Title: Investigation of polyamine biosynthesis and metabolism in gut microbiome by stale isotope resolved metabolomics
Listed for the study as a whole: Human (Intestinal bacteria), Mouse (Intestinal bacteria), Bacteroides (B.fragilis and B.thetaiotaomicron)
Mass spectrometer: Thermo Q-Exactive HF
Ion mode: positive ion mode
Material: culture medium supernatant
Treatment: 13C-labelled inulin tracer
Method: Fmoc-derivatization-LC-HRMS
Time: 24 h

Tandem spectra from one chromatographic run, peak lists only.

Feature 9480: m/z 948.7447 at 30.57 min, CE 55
| m/z | rel. int. |
|---|---|
| 65.8981 | 72 |
| 268.9200 | 81 |
| 410.8106 | 100 |
| 595.2415 | 97 |

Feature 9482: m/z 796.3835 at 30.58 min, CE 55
| m/z | rel. int. |
|---|---|
| 102.1223 | 67 |
| 463.7217 | 70 |
| 487.4930 | 75 |
| 604.4590 | 100 |
| 712.1387 | 82 |
| 779.1725 | 96 |

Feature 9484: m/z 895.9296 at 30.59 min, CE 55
| m/z | rel. int. |
|---|---|
| 66.0205 | 66 |
| 354.1546 | 88 |
| 379.2299 | 87 |
| 757.8014 | 100 |

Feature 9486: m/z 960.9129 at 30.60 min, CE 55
| m/z | rel. int. |
|---|---|
| 228.1517 | 78 |
| 245.0763 | 73 |
| 370.6966 | 75 |
| 592.0314 | 77 |
| 935.2492 | 100 |

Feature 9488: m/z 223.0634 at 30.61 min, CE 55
| m/z | rel. int. |
|---|---|
| 58.3542 | 76 |
| 66.2569 | 73 |
| 66.6954 | 74 |
| 73.6507 | 75 |
| 75.5973 | 91 |
| 82.3742 | 80 |
| 89.8635 | 94 |
| 104.6468 | 100 |

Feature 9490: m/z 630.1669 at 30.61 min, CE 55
| m/z | rel. int. |
|---|---|
| 54.1582 | 70 |
| 63.1126 | 87 |
| 64.1248 | 92 |
| 88.3913 | 95 |
| 105.8286 | 99 |
| 115.7510 | 90 |
| 139.3504 | 100 |
| 159.0851 | 81 |
| 200.4695 | 86 |

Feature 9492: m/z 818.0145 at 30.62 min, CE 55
| m/z | rel. int. |
|---|---|
| 444.5001 | 100 |
| 445.5385 | 84 |
| 614.0241 | 87 |
| 642.5482 | 96 |

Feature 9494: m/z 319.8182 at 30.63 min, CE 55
| m/z | rel. int. |
|---|---|
| 51.0258 | 74 |
| 247.8459 | 94 |
| 255.1313 | 88 |
| 305.8351 | 100 |

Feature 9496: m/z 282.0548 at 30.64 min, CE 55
| m/z | rel. int. |
|---|---|
| 50.8816 | 61 |
| 53.4998 | 63 |
| 119.7924 | 100 |
| 231.4666 | 84 |
| 274.1936 | 92 |

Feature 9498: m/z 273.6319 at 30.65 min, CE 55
| m/z | rel. int. |
|---|---|
| 50.1187 | 99 |
| 51.6687 | 78 |
| 53.6997 | 71 |
| 56.5333 | 83 |
| 56.8073 | 93 |
| 58.4764 | 80 |
| 62.8633 | 83 |
| 64.1306 | 81 |
| 70.8219 | 85 |
| 72.2723 | 89 |
| 73.4742 | 83 |
| 94.5146 | 100 |
| 222.0352 | 97 |

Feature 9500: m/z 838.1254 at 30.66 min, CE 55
| m/z | rel. int. |
|---|---|
| 68.9775 | 88 |
| 69.2098 | 77 |
| 78.5546 | 69 |
| 79.3587 | 66 |
| 167.9526 | 71 |
| 169.7524 | 83 |
| 737.8260 | 100 |

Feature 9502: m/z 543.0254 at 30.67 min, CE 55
| m/z | rel. int. |
|---|---|
| 76.0408 | 78 |
| 93.8981 | 81 |
| 98.0318 | 73 |
| 107.0965 | 75 |
| 135.8315 | 81 |
| 200.8928 | 79 |
| 414.3716 | 100 |

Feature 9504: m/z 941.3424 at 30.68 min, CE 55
| m/z | rel. int. |
|---|---|
| 90.5078 | 85 |
| 166.8166 | 90 |
| 176.4759 | 92 |
| 204.5752 | 93 |
| 359.1864 | 94 |
| 752.0005 | 100 |

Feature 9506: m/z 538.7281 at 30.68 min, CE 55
| m/z | rel. int. |
|---|---|
| 61.3579 | 71 |
| 63.4227 | 70 |
| 66.2331 | 72 |
| 66.4571 | 65 |
| 66.4659 | 63 |
| 66.5869 | 62 |
| 67.2972 | 79 |
| 88.8862 | 72 |
| 112.3335 | 74 |
| 162.7343 | 71 |
| 189.2757 | 83 |
| 268.5455 | 92 |
| 304.1356 | 86 |
| 310.1595 | 100 |

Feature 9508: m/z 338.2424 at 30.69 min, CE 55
| m/z | rel. int. |
|---|---|
| 62.5403 | 88 |
| 76.5551 | 95 |
| 90.8954 | 81 |
| 134.5392 | 93 |
| 136.2419 | 85 |
| 197.1935 | 88 |
| 218.5916 | 100 |

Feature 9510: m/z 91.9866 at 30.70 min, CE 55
| m/z | rel. int. |
|---|---|
| 52.7956 | 75 |
| 57.2667 | 100 |
| 68.0361 | 78 |
| 81.8458 | 84 |
| 89.5351 | 77 |

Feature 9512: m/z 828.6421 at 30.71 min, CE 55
| m/z | rel. int. |
|---|---|
| 261.3260 | 94 |
| 387.4453 | 89 |
| 441.0267 | 96 |
| 812.7608 | 100 |

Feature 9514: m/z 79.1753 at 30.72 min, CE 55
| m/z | rel. int. |
|---|---|
| 53.1321 | 100 |
| 56.3755 | 92 |

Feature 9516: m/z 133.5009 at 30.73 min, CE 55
| m/z | rel. int. |
|---|---|
| 52.2691 | 73 |
| 53.0505 | 82 |
| 54.3881 | 81 |
| 67.6028 | 79 |
| 71.1646 | 88 |
| 109.2767 | 100 |

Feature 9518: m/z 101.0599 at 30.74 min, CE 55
| m/z | rel. int. |
|---|---|
| 56.5490 | 83 |
| 56.5518 | 100 |
| 92.6794 | 97 |

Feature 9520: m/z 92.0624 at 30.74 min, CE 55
| m/z | rel. int. |
|---|---|
| 62.4894 | 94 |
| 66.3176 | 100 |
| 66.5323 | 95 |

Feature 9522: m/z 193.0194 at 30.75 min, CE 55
| m/z | rel. int. |
|---|---|
| 51.1414 | 78 |
| 53.9500 | 78 |
| 55.5453 | 66 |
| 57.4973 | 87 |
| 60.1836 | 77 |
| 63.0215 | 69 |
| 63.5696 | 72 |
| 75.9427 | 76 |
| 84.5989 | 81 |
| 127.2291 | 93 |
| 161.5954 | 100 |

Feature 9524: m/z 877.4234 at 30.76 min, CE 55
| m/z | rel. int. |
|---|---|
| 160.1281 | 82 |
| 206.8556 | 72 |
| 214.8924 | 84 |
| 220.2726 | 67 |
| 256.1239 | 72 |
| 325.0767 | 83 |
| 538.9450 | 74 |
| 549.9716 | 77 |
| 737.1223 | 100 |

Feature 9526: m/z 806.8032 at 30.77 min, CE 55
| m/z | rel. int. |
|---|---|
| 107.8614 | 78 |
| 172.9563 | 79 |
| 347.1399 | 80 |
| 355.1305 | 100 |

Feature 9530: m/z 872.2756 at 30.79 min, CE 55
| m/z | rel. int. |
|---|---|
| 108.4452 | 72 |
| 716.4507 | 95 |
| 726.2213 | 100 |

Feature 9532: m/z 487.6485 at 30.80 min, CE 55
| m/z | rel. int. |
|---|---|
| 62.0664 | 79 |
| 114.9880 | 88 |
| 136.0540 | 72 |
| 427.0945 | 100 |

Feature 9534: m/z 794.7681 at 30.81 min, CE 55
| m/z | rel. int. |
|---|---|
| 122.0540 | 80 |
| 139.0650 | 83 |
| 347.9996 | 86 |
| 404.8520 | 99 |
| 502.9120 | 100 |
| 533.8862 | 93 |

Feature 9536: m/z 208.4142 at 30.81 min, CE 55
| m/z | rel. int. |
|---|---|
| 54.0379 | 84 |
| 61.9936 | 89 |
| 94.9336 | 100 |
| 205.0175 | 95 |

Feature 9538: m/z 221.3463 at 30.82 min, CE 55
| m/z | rel. int. |
|---|---|
| 56.0949 | 95 |
| 56.9500 | 95 |
| 69.2396 | 96 |
| 94.6702 | 100 |
| 107.9613 | 96 |

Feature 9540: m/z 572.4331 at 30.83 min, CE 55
| m/z | rel. int. |
|---|---|
| 151.0007 | 88 |
| 195.2203 | 89 |
| 202.0729 | 87 |
| 416.7829 | 100 |

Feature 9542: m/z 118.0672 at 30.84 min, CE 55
| m/z | rel. int. |
|---|---|
| 58.1794 | 80 |
| 68.9762 | 100 |
| 69.1211 | 85 |
| 82.3581 | 87 |
| 88.0456 | 100 |

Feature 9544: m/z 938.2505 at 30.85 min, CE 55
| m/z | rel. int. |
|---|---|
| 68.3662 | 79 |
| 80.6580 | 87 |
| 197.9835 | 89 |
| 313.1524 | 100 |

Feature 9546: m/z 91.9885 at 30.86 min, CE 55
| m/z | rel. int. |
|---|---|
| 50.8669 | 96 |
| 84.7260 | 100 |

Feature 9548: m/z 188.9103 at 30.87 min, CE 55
| m/z | rel. int. |
|---|---|
| 50.9785 | 69 |
| 53.8077 | 66 |
| 67.3947 | 94 |
| 75.7502 | 81 |
| 92.7158 | 90 |
| 98.6711 | 100 |
| 150.9338 | 98 |

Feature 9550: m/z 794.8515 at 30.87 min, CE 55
| m/z | rel. int. |
|---|---|
| 69.9321 | 69 |
| 244.9444 | 79 |
| 313.0623 | 89 |
| 320.2622 | 96 |
| 445.6979 | 100 |

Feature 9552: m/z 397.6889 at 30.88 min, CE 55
| m/z | rel. int. |
|---|---|
| 54.3429 | 71 |
| 58.7505 | 85 |
| 65.6381 | 90 |
| 68.1039 | 89 |
| 68.9100 | 94 |
| 91.9893 | 98 |
| 93.5971 | 95 |
| 169.5994 | 94 |
| 177.1976 | 100 |

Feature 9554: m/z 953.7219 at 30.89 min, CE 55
| m/z | rel. int. |
|---|---|
| 77.1156 | 72 |
| 125.2458 | 100 |
| 367.8847 | 86 |
| 492.1394 | 85 |
| 552.7710 | 81 |

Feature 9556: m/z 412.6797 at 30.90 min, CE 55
| m/z | rel. int. |
|---|---|
| 59.9764 | 95 |
| 59.9949 | 83 |
| 83.9246 | 93 |
| 89.8636 | 95 |
| 203.0409 | 100 |
| 409.4297 | 99 |

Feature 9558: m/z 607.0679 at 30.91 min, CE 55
| m/z | rel. int. |
|---|---|
| 94.1074 | 79 |
| 139.1553 | 85 |
| 257.0637 | 100 |
| 304.3504 | 88 |
| 305.8131 | 92 |

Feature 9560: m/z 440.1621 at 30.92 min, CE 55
| m/z | rel. int. |
|---|---|
| 59.3315 | 71 |
| 61.3851 | 79 |
| 66.6700 | 83 |
| 76.2476 | 78 |
| 95.9377 | 92 |
| 97.1639 | 86 |
| 113.5142 | 100 |
| 116.2046 | 74 |
| 119.1115 | 95 |
| 136.6807 | 86 |

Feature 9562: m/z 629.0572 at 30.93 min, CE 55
| m/z | rel. int. |
|---|---|
| 54.2783 | 80 |
| 71.7810 | 85 |
| 72.5050 | 100 |
| 73.8272 | 83 |
| 74.5822 | 78 |
| 77.8632 | 88 |
| 152.0355 | 79 |
| 180.4748 | 81 |

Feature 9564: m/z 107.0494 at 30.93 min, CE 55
| m/z | rel. int. |
|---|---|
| 52.8944 | 71 |
| 54.1852 | 80 |
| 54.6326 | 90 |
| 59.8011 | 86 |
| 87.8508 | 100 |

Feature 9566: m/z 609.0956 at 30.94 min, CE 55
| m/z | rel. int. |
|---|---|
| 55.9905 | 72 |
| 96.8724 | 92 |
| 329.0746 | 77 |
| 332.7897 | 87 |
| 601.3459 | 100 |

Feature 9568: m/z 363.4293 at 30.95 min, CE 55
| m/z | rel. int. |
|---|---|
| 60.9480 | 92 |
| 63.0465 | 93 |
| 69.0305 | 96 |
| 208.0893 | 100 |

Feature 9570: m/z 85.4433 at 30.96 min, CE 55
| m/z | rel. int. |
|---|---|
| 52.3326 | 87 |
| 70.5261 | 100 |
| 76.6787 | 93 |

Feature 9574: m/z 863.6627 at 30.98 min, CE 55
| m/z | rel. int. |
|---|---|
| 123.0341 | 93 |
| 157.9868 | 78 |
| 219.8121 | 100 |
| 338.3353 | 88 |

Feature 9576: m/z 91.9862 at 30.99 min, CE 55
| m/z | rel. int. |
|---|---|
| 50.0183 | 89 |
| 51.0642 | 96 |
| 57.1396 | 91 |
| 79.5063 | 100 |
| 86.3481 | 93 |

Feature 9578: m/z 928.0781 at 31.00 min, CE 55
| m/z | rel. int. |
|---|---|
| 75.0131 | 72 |
| 84.8683 | 64 |
| 97.0016 | 57 |
| 338.6618 | 69 |
| 437.0193 | 91 |
| 710.1678 | 100 |

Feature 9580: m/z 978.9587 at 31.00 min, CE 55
| m/z | rel. int. |
|---|---|
| 79.9783 | 80 |
| 219.0683 | 90 |
| 277.1261 | 80 |
| 352.2950 | 82 |
| 739.5193 | 100 |
| 786.9572 | 90 |

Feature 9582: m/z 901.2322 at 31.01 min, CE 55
| m/z | rel. int. |
|---|---|
| 119.1216 | 66 |
| 144.0027 | 65 |
| 512.7852 | 78 |
| 616.9862 | 100 |
| 784.7427 | 78 |
| 791.3658 | 80 |

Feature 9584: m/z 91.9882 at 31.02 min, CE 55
| m/z | rel. int. |
|---|---|
| 62.7314 | 100 |
| 84.6337 | 98 |

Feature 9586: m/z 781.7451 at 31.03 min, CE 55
| m/z | rel. int. |
|---|---|
| 56.8266 | 72 |
| 86.2805 | 77 |
| 163.4890 | 100 |
| 297.0615 | 89 |
| 655.9559 | 88 |
| 693.1594 | 93 |

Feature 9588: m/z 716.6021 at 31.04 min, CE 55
| m/z | rel. int. |
|---|---|
| 55.5443 | 67 |
| 58.4615 | 76 |
| 66.9455 | 78 |
| 81.3268 | 82 |
| 81.3573 | 90 |
| 92.7958 | 78 |
| 169.8857 | 79 |
| 502.7838 | 100 |

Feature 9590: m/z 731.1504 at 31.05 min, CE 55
| m/z | rel. int. |
|---|---|
| 53.9636 | 72 |
| 66.8909 | 81 |
| 243.2703 | 87 |
| 265.9010 | 84 |
| 329.3402 | 92 |
| 492.0354 | 100 |
| 588.7091 | 95 |
| 629.5015 | 97 |
| 648.9551 | 95 |

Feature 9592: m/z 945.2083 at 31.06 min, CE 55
| m/z | rel. int. |
|---|---|
| 73.0222 | 62 |
| 74.9599 | 60 |
| 97.8549 | 74 |
| 122.0402 | 69 |
| 180.9815 | 65 |
| 239.8312 | 81 |
| 246.2598 | 71 |
| 345.2686 | 83 |
| 426.2097 | 81 |
| 461.4292 | 75 |
| 726.4936 | 100 |
| 921.2458 | 84 |

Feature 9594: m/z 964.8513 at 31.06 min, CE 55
| m/z | rel. int. |
|---|---|
| 105.8862 | 78 |
| 351.8555 | 98 |
| 529.3904 | 93 |
| 939.3828 | 100 |

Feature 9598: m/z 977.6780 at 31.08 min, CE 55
| m/z | rel. int. |
|---|---|
| 145.1850 | 82 |
| 211.0549 | 99 |
| 231.0600 | 94 |
| 577.0463 | 100 |

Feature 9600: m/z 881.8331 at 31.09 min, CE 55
| m/z | rel. int. |
|---|---|
| 227.2078 | 73 |
| 297.2022 | 78 |
| 502.4176 | 84 |
| 865.8043 | 100 |

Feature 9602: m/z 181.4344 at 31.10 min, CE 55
| m/z | rel. int. |
|---|---|
| 52.2172 | 81 |
| 82.1409 | 100 |

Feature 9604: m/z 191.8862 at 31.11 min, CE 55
| m/z | rel. int. |
|---|---|
| 50.3257 | 70 |
| 92.4470 | 88 |
| 93.5667 | 93 |
| 100.3453 | 87 |
| 120.4134 | 87 |
| 185.5965 | 94 |
| 188.6143 | 100 |

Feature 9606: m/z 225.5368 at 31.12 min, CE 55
| m/z | rel. int. |
|---|---|
| 54.1576 | 78 |
| 62.8136 | 93 |
| 62.8515 | 83 |
| 64.2175 | 87 |
| 71.5908 | 87 |
| 77.7567 | 86 |
| 83.7330 | 100 |
| 124.8462 | 97 |

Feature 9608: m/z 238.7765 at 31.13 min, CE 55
| m/z | rel. int. |
|---|---|
| 51.5543 | 70 |
| 69.5894 | 84 |
| 76.6162 | 90 |
| 94.4374 | 81 |
| 190.1810 | 100 |

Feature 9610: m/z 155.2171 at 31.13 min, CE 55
| m/z | rel. int. |
|---|---|
| 63.2924 | 79 |
| 67.9260 | 87 |
| 70.1392 | 92 |
| 74.1975 | 81 |
| 81.6843 | 88 |
| 83.8489 | 82 |
| 89.5021 | 85 |
| 94.3546 | 99 |
| 111.5800 | 97 |
| 135.8269 | 100 |

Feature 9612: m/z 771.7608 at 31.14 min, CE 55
| m/z | rel. int. |
|---|---|
| 208.0983 | 100 |
| 329.6588 | 92 |
| 337.2518 | 91 |
| 377.2980 | 92 |
| 722.7239 | 94 |

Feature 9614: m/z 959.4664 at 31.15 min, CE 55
| m/z | rel. int. |
|---|---|
| 68.1387 | 99 |
| 72.6255 | 86 |
| 78.5824 | 85 |
| 115.5525 | 76 |
| 122.8186 | 84 |
| 216.0974 | 81 |
| 408.3168 | 92 |
| 887.9141 | 100 |

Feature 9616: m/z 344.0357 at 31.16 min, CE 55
| m/z | rel. int. |
|---|---|
| 53.4761 | 86 |
| 64.7168 | 74 |
| 65.1575 | 82 |
| 179.8524 | 96 |
| 235.0290 | 100 |
| 332.9644 | 91 |

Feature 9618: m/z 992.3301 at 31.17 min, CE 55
| m/z | rel. int. |
|---|---|
| 70.8723 | 76 |
| 75.7630 | 80 |
| 85.6561 | 89 |
| 94.9661 | 79 |
| 251.4975 | 88 |
| 388.6994 | 91 |
| 502.9371 | 100 |

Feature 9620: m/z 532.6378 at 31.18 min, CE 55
| m/z | rel. int. |
|---|---|
| 57.0495 | 78 |
| 64.3726 | 76 |
| 69.4711 | 82 |
| 79.0054 | 90 |
| 86.2591 | 80 |
| 94.7044 | 100 |
| 244.2331 | 93 |

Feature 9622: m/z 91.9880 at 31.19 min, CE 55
| m/z | rel. int. |
|---|---|
| 65.2690 | 94 |
| 88.9928 | 100 |
| 89.9722 | 100 |

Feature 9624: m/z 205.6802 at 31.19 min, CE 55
| m/z | rel. int. |
|---|---|
| 51.6377 | 79 |
| 53.9771 | 95 |
| 56.4842 | 87 |
| 57.2853 | 96 |
| 61.7442 | 94 |
| 70.1209 | 94 |
| 85.8874 | 100 |

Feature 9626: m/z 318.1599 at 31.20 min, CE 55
| m/z | rel. int. |
|---|---|
| 63.3034 | 75 |
| 66.3658 | 73 |
| 173.6014 | 100 |
| 174.0400 | 88 |
| 197.5903 | 88 |
| 200.1169 | 96 |
| 263.9336 | 93 |

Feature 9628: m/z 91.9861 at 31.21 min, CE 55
| m/z | rel. int. |
|---|---|
| 53.5299 | 89 |
| 61.9777 | 100 |
| 63.4056 | 85 |
| 64.5974 | 92 |
| 75.2631 | 84 |
| 76.3041 | 96 |
| 78.9487 | 100 |
| 87.5678 | 95 |

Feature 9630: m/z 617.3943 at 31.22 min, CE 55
| m/z | rel. int. |
|---|---|
| 84.9973 | 88 |
| 102.9640 | 100 |
| 129.8844 | 87 |
| 241.7542 | 91 |
| 562.6254 | 99 |
| 606.4417 | 98 |

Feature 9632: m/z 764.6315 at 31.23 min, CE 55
| m/z | rel. int. |
|---|---|
| 54.0500 | 74 |
| 193.9487 | 93 |
| 461.0721 | 89 |
| 509.1249 | 100 |
| 608.9601 | 97 |
| 689.3531 | 98 |

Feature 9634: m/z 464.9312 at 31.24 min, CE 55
| m/z | rel. int. |
|---|---|
| 84.9867 | 95 |
| 173.1970 | 100 |
| 201.2166 | 93 |
| 457.9629 | 93 |

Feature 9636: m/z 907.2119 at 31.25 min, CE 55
| m/z | rel. int. |
|---|---|
| 72.0604 | 79 |
| 107.9937 | 92 |
| 132.1190 | 84 |
| 143.0323 | 78 |
| 222.9224 | 85 |
| 294.0209 | 86 |
| 823.7505 | 100 |

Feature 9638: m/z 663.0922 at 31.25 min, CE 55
| m/z | rel. int. |
|---|---|
| 50.9698 | 72 |
| 56.0492 | 75 |
| 75.9060 | 75 |
| 223.9716 | 77 |
| 246.7660 | 82 |
| 365.2835 | 84 |
| 368.0658 | 80 |
| 441.0861 | 88 |
| 605.0917 | 100 |

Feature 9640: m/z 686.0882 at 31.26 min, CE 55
| m/z | rel. int. |
|---|---|
| 73.0738 | 87 |
| 74.0528 | 79 |
| 182.8173 | 94 |
| 226.0719 | 91 |
| 399.9276 | 100 |

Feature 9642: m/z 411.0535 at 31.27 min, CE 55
| m/z | rel. int. |
|---|---|
| 53.0387 | 75 |
| 53.0455 | 84 |
| 101.9833 | 99 |
| 114.0892 | 89 |
| 220.9726 | 100 |

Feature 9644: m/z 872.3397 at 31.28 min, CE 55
| m/z | rel. int. |
|---|---|
| 71.0725 | 79 |
| 100.9378 | 88 |
| 212.0251 | 97 |
| 285.1771 | 97 |
| 336.0513 | 92 |
| 399.9178 | 96 |
| 418.2387 | 100 |

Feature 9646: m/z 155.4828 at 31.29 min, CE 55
| m/z | rel. int. |
|---|---|
| 53.0781 | 64 |
| 53.1718 | 69 |
| 65.1211 | 77 |
| 107.4474 | 81 |
| 114.8558 | 89 |
| 118.8496 | 100 |

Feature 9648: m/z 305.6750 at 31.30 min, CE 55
| m/z | rel. int. |
|---|---|
| 51.0660 | 67 |
| 51.3772 | 67 |
| 66.3309 | 76 |
| 67.2985 | 75 |
| 89.7195 | 82 |
| 89.7267 | 78 |
| 100.7166 | 77 |
| 101.5115 | 79 |
| 115.3125 | 74 |
| 115.3927 | 79 |
| 116.7563 | 100 |
| 181.7222 | 85 |

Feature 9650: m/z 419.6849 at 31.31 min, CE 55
| m/z | rel. int. |
|---|---|
| 55.2245 | 82 |
| 60.1090 | 88 |
| 152.8082 | 100 |
| 185.3985 | 99 |
| 204.3899 | 86 |
| 283.4506 | 97 |

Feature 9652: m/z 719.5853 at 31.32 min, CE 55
| m/z | rel. int. |
|---|---|
| 187.1922 | 70 |
| 215.0907 | 76 |
| 558.2555 | 100 |

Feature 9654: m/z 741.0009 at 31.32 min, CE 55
| m/z | rel. int. |
|---|---|
| 268.7492 | 81 |
| 513.1597 | 82 |
| 521.9193 | 83 |
| 595.1175 | 100 |

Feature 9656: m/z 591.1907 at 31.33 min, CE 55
| m/z | rel. int. |
|---|---|
| 59.9205 | 76 |
| 76.0759 | 82 |
| 306.2444 | 100 |
| 362.2760 | 89 |
| 537.0478 | 94 |

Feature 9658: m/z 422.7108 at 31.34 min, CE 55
| m/z | rel. int. |
|---|---|
| 57.0762 | 76 |
| 87.4300 | 88 |
| 90.1748 | 81 |
| 99.5298 | 88 |
| 144.4442 | 86 |
| 289.5400 | 95 |
| 414.9243 | 100 |

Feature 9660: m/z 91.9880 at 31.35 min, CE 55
| m/z | rel. int. |
|---|---|
| 60.0935 | 100 |
| 69.3160 | 89 |

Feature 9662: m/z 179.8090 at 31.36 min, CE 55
| m/z | rel. int. |
|---|---|
| 95.5315 | 72 |
| 112.6503 | 80 |
| 137.9654 | 100 |

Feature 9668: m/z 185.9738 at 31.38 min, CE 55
| m/z | rel. int. |
|---|---|
| 50.9502 | 81 |
| 69.9089 | 100 |
| 143.1765 | 97 |
| 180.2057 | 94 |

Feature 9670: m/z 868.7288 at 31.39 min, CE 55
| m/z | rel. int. |
|---|---|
| 76.0917 | 65 |
| 217.0889 | 85 |
| 229.9897 | 82 |
| 274.7639 | 84 |
| 287.9789 | 79 |
| 474.0914 | 93 |
| 753.6207 | 100 |
| 866.2805 | 95 |
